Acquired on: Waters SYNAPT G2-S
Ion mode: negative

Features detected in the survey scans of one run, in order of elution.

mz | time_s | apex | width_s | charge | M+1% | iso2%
397.185 | 355 | 1.1e3 | 44 | - | - | -
309.132 | 355 | 1.0e3 | 44 | - | - | -
413.141 | 359 | 2.4e3 | 29 | - | - | -
435.221 | 359 | 2.3e3 | 24 | - | - | -
471.186 | 359 | 1.7e3 | 37 | - | - | -
349.149 | 359 | 1.6e3 | 20 | - | - | -
348.148 | 364 | 1.6e3 | 20 | - | - | -
541.225 | 364 | 1.5e3 | 29 | - | - | -
435.186 | 364 | 1.3e3 | 25 | - | - | -
211.097 | 364 | 1.1e3 | 32 | - | - | -
157.014 | 364 | 7.7e2 | 37 | - | - | -
421.204 | 364 | 6.6e2 | 17 | - | - | -
285.133 | 367 | 2.5e3 | 34 | - | - | -
499.215 | 367 | 2.5e3 | 37 | - | - | -
402.181 | 367 | 1.5e3 | 25 | - | - | -
235.133 | 367 | 1.4e3 | 20 | - | - | -
479.152 | 367 | 1.3e3 | 29 | - | - | -
428.199 | 367 | 1.2e3 | 13 | - | - | -
395.190 | 367 | 9.1e2 | 17 | - | - | -
228.009 | 367 | 7.6e2 | 52 | - | - | -
245.080 | 372 | 2.0e3 | 32 | - | - | -
473.202 | 372 | 1.9e3 | 58 | - | - | -
521.237 | 372 | 1.3e3 | 29 | - | - | -
360.184 | 372 | 1.1e3 | 41 | - | - | -
231.552 | 372 | 7.4e2 | 25 | - | - | -
421.150 | 372 | 7.2e2 | 40 | - | - | -
481.167 | 372 | 6.0e2 | 25 | - | - | -
289.105 | 376 | 2.4e3 | 20 | - | - | -
459.188 | 376 | 2.3e3 | 29 | - | - | -
344.154 | 376 | 1.9e3 | 16 | - | - | -
360.147 | 376 | 9.5e2 | 25 | - | - | -
503.248 | 379 | 2.5e3 | 49 | 1 | 29 | -
401.181 | 379 | 2.4e3 | 58 | - | - | -
459.149 | 379 | 2.4e3 | 34 | - | - | -
447.188 | 379 | 1.5e3 | 29 | - | - | -
362.162 | 379 | 1.3e3 | 46 | - | - | -
485.200 | 379 | 1.2e3 | 54 | - | - | -
395.132 | 384 | 2.2e3 | 17 | - | - | -
548.222 | 384 | 1.9e3 | 29 | - | - | -
491.213 | 384 | 1.9e3 | 25 | - | - | -
333.207 | 384 | 1.8e3 | 58 | - | - | -
285.171 | 384 | 1.7e3 | 73 | - | - | -
547.274 | 384 | 1.3e3 | 29 | - | - | -
535.310 | 384 | 1.2e3 | 29 | - | - | -
545.259 | 384 | 1.1e3 | 71 | - | - | -
355.176 | 384 | 8.6e2 | 24 | - | - | -
233.080 | 388 | 2.3e3 | 37 | - | - | -
532.284 | 388 | 2.1e3 | 37 | - | - | -
501.232 | 388 | 1.5e3 | 36 | - | - | -
489.232 | 388 | 1.4e3 | 54 | - | - | -
367.175 | 388 | 1.1e3 | 32 | - | - | -
375.201 | 393 | 1.8e3 | 44 | - | - | -
513.232 | 393 | 1.1e3 | 25 | - | - | -
103.004 | 396 | 1.8e3 | 49 | - | - | -
373.186 | 396 | 1.6e3 | 41 | - | - | -
376.178 | 396 | 1.6e3 | 33 | - | - | -
475.253 | 396 | 1.5e3 | 42 | - | - | -
459.203 | 396 | 1.4e3 | 22 | - | - | -
385.222 | 396 | 1.1e3 | 41 | - | - | -
530.297 | 396 | 1.0e3 | 73 | - | - | -
399.200 | 396 | 1.0e3 | 75 | - | - | -
237.149 | 396 | 9.5e2 | 44 | - | - | -
555.279 | 396 | 9.0e2 | 37 | - | - | -
552.245 | 401 | 1.9e3 | 25 | - | - | -
488.192 | 401 | 1.8e3 | 20 | - | - | -
297.171 | 401 | 1.8e3 | 45 | - | - | -
388.179 | 401 | 1.6e3 | 29 | - | - | -
427.232 | 401 | 1.4e3 | 58 | - | - | -
369.227 | 401 | 1.2e3 | 83 | - | - | -
508.225 | 401 | 1.1e3 | 49 | - | - | -
543.278 | 401 | 5.9e2 | 54 | - | - | -
315.180 | 405 | 1.9e3 | 20 | - | - | -
346.168 | 405 | 1.7e3 | 53 | - | - | -
453.247 | 405 | 1.6e3 | 58 | - | - | -
461.185 | 405 | 1.5e3 | 17 | - | - | -
403.232 | 405 | 1.5e3 | 51 | - | - | -
529.298 | 405 | 1.5e3 | 33 | - | - | -
485.273 | 405 | 1.3e3 | 83 | - | - | -
469.242 | 405 | 1.1e3 | 29 | - | - | -
553.261 | 405 | 1.1e3 | 46 | - | - | -
383.207 | 405 | 9.5e2 | 45 | - | - | -
283.191 | 405 | 6.8e2 | 24 | - | - | -
309.170 | 405 | 6.7e2 | 53 | - | - | -
267.160 | 408 | 2.5e3 | 58 | - | - | -
519.315 | 408 | 2.4e3 | 21 | - | - | -
462.285 | 408 | 2.4e3 | 29 | - | - | -
499.252 | 408 | 2.1e3 | 49 | 1 | 43 | -
349.200 | 408 | 1.9e3 | 49 | - | - | -
501.268 | 408 | 1.6e3 | 54 | 1 | 52 | -
311.186 | 408 | 1.5e3 | 54 | - | - | -
425.215 | 408 | 1.5e3 | 33 | - | - | -
537.266 | 408 | 1.3e3 | 25 | - | - | -
343.211 | 408 | 8.5e2 | 61 | - | - | -
239.165 | 408 | 6.1e2 | 41 | - | - | -
301.201 | 413 | 1.4e3 | 17 | - | - | -
531.314 | 413 | 6.9e2 | 46 | - | - | -
449.217 | 417 | 2.2e3 | 33 | - | - | -
390.194 | 417 | 1.6e3 | 21 | - | - | -
441.248 | 417 | 1.6e3 | 49 | - | - | -
503.283 | 417 | 1.5e3 | 32 | - | - | -
325.201 | 417 | 1.2e3 | 66 | - | - | -
371.243 | 417 | 1.2e3 | 34 | - | - | -
451.232 | 417 | 1.0e3 | 49 | - | - | -
439.232 | 417 | 1.0e3 | 51 | - | - | -
313.201 | 417 | 9.5e2 | 37 | - | - | -
491.284 | 417 | 9.2e2 | 41 | - | - | -
130.966 | 417 | 7.2e2 | 62 | - | - | -
373.167 | 417 | 6.7e2 | 17 | - | - | -
402.194 | 421 | 1.7e3 | 17 | - | - | -
429.248 | 421 | 1.6e3 | 49 | - | - | -
283.155 | 421 | 1.5e3 | 61 | - | - | -
501.305 | 421 | 1.4e3 | 46 | - | - | -
487.288 | 421 | 1.3e3 | 44 | - | - | -
263.127 | 421 | 1.3e3 | 41 | - | - | -
353.197 | 421 | 1.2e3 | 58 | - | - | -
323.185 | 421 | 9.6e2 | 29 | - | - | -
475.289 | 421 | 8.8e2 | 25 | - | - | -
458.246 | 421 | 7.4e2 | 33 | - | - | -
493.203 | 421 | 7.3e2 | 41 | - | - | -
379.194 | 425 | 2.1e3 | 20 | - | - | -
787.405 | 425 | 1.7e3 | 24 | - | - | -
443.264 | 425 | 1.5e3 | 33 | - | - | -
365.195 | 425 | 9.7e2 | 44 | - | - | -
605.164 | 430 | 2.4e3 | 25 | - | - | -
549.208 | 430 | 2.3e3 | 17 | - | - | -
183.102 | 430 | 2.2e3 | 37 | - | - | -
455.263 | 430 | 2.0e3 | 50 | - | - | -
353.232 | 430 | 1.8e3 | 49 | - | - | -
561.230 | 430 | 9.0e2 | 29 | - | - | -
457.242 | 433 | 2.4e3 | 42 | - | - | -
419.264 | 433 | 1.3e3 | 20 | - | - | -
431.263 | 433 | 1.0e3 | 33 | - | - | -
514.303 | 433 | 9.9e2 | 16 | - | - | -
327.217 | 433 | 9.3e2 | 25 | - | - | -
489.305 | 433 | 8.1e2 | 29 | - | - | -
339.217 | 433 | 7.6e2 | 24 | - | - | -
387.182 | 433 | 5.9e2 | 37 | - | - | -
279.159 | 433 | 5.6e2 | 40 | - | - | -
503.320 | 437 | 2.5e3 | 24 | - | - | -
465.210 | 437 | 2.1e3 | 41 | - | - | -
393.190 | 437 | 2.0e3 | 12 | - | - | -
467.226 | 437 | 1.6e3 | 45 | - | - | -
333.191 | 437 | 1.4e3 | 37 | - | - | -
541.299 | 437 | 1.0e3 | 15 | - | - | -
369.191 | 437 | 1.0e3 | 20 | - | - | -
515.225 | 437 | 9.9e2 | 42 | - | - | -
195.139 | 437 | 7.8e2 | 33 | - | - | -
354.231 | 437 | 7.1e2 | 20 | - | - | -
341.233 | 437 | 6.7e2 | 24 | - | - | -
321.167 | 437 | 6.2e2 | 17 | - | - | -
521.237 | 437 | 5.8e2 | 25 | - | - | -
258.055 | 437 | 5.5e2 | 20 | - | - | -
239.903 | 437 | 5.0e2 | 40 | - | - | -
359.206 | 442 | 2.3e3 | 21 | - | - | -
469.243 | 442 | 2.2e3 | 29 | - | - | -
381.173 | 442 | 2.0e3 | 29 | - | - | -
445.279 | 442 | 1.9e3 | 25 | - | - | -
469.278 | 442 | 1.8e3 | 45 | - | - | -
468.266 | 442 | 1.6e3 | 20 | - | - | -
459.258 | 442 | 1.5e3 | 32 | - | - | -
277.142 | 442 | 1.2e3 | 32 | - | - | -
547.249 | 442 | 1.0e3 | 37 | - | - | -
351.216 | 442 | 9.7e2 | 49 | - | - | -
448.259 | 442 | 8.9e2 | 28 | - | - | -
307.155 | 442 | 8.5e2 | 17 | - | - | -
549.266 | 442 | 7.7e2 | 40 | - | - | -
165.979 | 442 | 4.4e2 | 32 | - | - | -
291.159 | 445 | 2.1e3 | 17 | - | - | -
328.158 | 445 | 1.8e3 | 20 | - | - | -
439.157 | 445 | 1.7e3 | 25 | - | - | -
345.191 | 445 | 1.6e3 | 29 | - | - | -
457.279 | 445 | 1.4e3 | 37 | - | - | -
482.244 | 445 | 8.4e2 | 17 | - | - | -
197.154 | 445 | 7.9e2 | 28 | - | - | -
515.320 | 445 | 6.5e2 | 37 | - | - | -
427.190 | 445 | 4.8e2 | 24 | - | - | -
183.139 | 450 | 1.7e3 | 42 | - | - | -
281.175 | 450 | 8.7e2 | 45 | - | - | -
529.337 | 450 | 4.0e2 | 20 | - | - | -
209.154 | 454 | 1.6e3 | 24 | - | - | -
383.206 | 454 | 1.4e3 | 25 | - | - | -
483.294 | 454 | 1.1e3 | 52 | - | - | -
461.278 | 454 | 8.8e2 | 24 | - | - | -
593.366 | 454 | 8.1e2 | 28 | - | - | -
523.289 | 454 | 8.1e2 | 25 | - | - | -
513.304 | 454 | 7.2e2 | 64 | - | - | -
459.294 | 454 | 6.9e2 | 32 | - | - | -
329.196 | 454 | 6.2e2 | 21 | - | - | -
223.170 | 454 | 5.9e2 | 33 | - | - | -
257.175 | 454 | 5.1e2 | 15 | - | - | -
351.181 | 454 | 5.0e2 | 33 | - | - | -
377.230 | 454 | 4.8e2 | 48 | - | - | -
361.185 | 454 | 4.7e2 | 25 | - | - | -
529.296 | 454 | 3.0e2 | 28 | - | - | -
309.205 | 454 | 2.4e2 | 56 | - | - | -
381.227 | 458 | 1.7e3 | 36 | - | - | -
385.185 | 458 | 8.4e2 | 17 | - | - | -
225.069 | 458 | 6.3e2 | 36 | - | - | -
102.956 | 458 | 5.6e2 | 25 | - | - | -
295.190 | 458 | 5.5e2 | 45 | - | - | -
